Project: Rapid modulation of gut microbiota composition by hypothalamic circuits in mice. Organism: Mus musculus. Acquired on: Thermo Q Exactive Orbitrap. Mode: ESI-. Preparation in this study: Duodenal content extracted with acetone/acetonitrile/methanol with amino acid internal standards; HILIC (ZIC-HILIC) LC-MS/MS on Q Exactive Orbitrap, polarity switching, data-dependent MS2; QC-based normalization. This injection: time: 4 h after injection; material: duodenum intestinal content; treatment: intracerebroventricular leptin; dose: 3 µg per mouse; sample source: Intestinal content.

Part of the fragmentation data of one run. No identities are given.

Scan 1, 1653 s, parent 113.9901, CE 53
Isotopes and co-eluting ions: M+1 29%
68.9959 83
69.9994 100
91.9948 37
110.9003 45

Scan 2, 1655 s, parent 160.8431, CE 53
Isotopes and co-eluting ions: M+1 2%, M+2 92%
59.0092 2
62.6609 2
70.4118 1
83.7099 2
91.9903 3
95.7736 2
160.8433 100

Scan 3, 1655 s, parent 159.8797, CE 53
61.9884 71
65.0070 7
141.8693 100
150.9306 10
159.8798 76

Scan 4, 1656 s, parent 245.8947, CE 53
61.9884 100

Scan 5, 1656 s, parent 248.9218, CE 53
61.9883 22
92.9206 15
99.9267 100
185.1004 17

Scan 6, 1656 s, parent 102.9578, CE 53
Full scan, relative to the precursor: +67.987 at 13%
60.7125 40
61.9882 100
70.9835 39
80.7824 38
94.5170 50

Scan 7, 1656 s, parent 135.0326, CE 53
65.0147 26
66.0099 19
68.9800 12
92.0262 100
100.8638 16
124.9249 14
135.0326 83

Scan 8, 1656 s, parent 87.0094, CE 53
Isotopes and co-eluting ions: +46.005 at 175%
53.5998 100
68.0994 95
69.8402 96
70.9469 93

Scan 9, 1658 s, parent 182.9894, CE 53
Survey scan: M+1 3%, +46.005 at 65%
68.9959 100
112.9871 29

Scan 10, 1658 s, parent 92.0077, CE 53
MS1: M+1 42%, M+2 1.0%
51.1919 100
58.1901 85
59.5423 83
67.6766 87

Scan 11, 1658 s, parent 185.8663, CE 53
57.9757 7
61.9884 100
66.0739 5
139.8742 80
157.8847 40

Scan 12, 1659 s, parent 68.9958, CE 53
53.1907 100
